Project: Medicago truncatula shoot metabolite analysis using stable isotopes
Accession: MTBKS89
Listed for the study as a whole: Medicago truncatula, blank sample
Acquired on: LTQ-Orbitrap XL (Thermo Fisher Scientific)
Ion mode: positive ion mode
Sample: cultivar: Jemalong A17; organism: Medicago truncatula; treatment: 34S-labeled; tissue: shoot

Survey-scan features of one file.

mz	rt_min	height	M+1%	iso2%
338.342	45.05	6.2e6	-	-
339.345	45.17	1.4e6	-	-
716.556	45.29	1.0e6	45	12
759.573	45.47	1.5e6	17	-
520.340	45.82	1.5e6	30	4
739.505	46.62	2.1e6	45	11
738.508	46.62	7.5e5	-	-
762.492	46.78	8.7e5	44	99
770.578	47.14	1.4e6	-	-
775.534	47.30	1.0e6	-	-
226.159	48.21	1.8e6	18	1
592.502	48.30	1.0e6	-	-
937.586	48.37	1.4e6	56	32
591.499	48.40	2.5e6	-	-
932.631	48.40	2.4e6	56	33
753.552	48.47	7.3e5	49	22
827.492	48.57	8.3e5	48	13
506.254	49.22	8.4e5	29	5
615.499	49.38	2.1e6	43	-
799.534	49.41	1.6e6	-	-
794.578	49.44	3.2e6	49	22
825.476	49.50	1.3e6	51	13
820.521	49.50	7.2e5	50	15
800.537	49.62	8.1e5	44	-
462.442	50.23	1.2e6	30	5
743.434	50.88	7.2e5	45	10
280.264	51.36	6.7e6	19	2
829.508	51.83	1.5e6	48	12
824.552	51.87	9.9e5	49	12
960.662	52.19	1.3e6	57	31
965.618	52.19	1.1e6	55	31
441.337	52.87	7.2e5	33	4
463.319	52.90	7.2e5	35	4
827.492	53.09	8.7e5	51	8
599.410	53.19	1.2e6	44	9
639.402	53.19	8.5e5	41	10
282.222	53.23	2.1e6	22	3
599.410	53.96	1.4e6	60	11
813.513	54.10	1.4e6	50	13
811.497	54.88	1.8e6	49	13
806.542	54.88	7.7e5	46	12
282.279	55.00	1.1e7	19	2
593.276	55.16	8.2e5	38	7
628.195	55.20	9.1e5	40	26
796.594	56.73	1.0e6	51	19
801.549	56.81	1.1e6	49	22
247.167	56.88	8.5e5	-	-
124.087	56.88	7.8e5	-	-
569.298	56.92	9.7e5	23	-
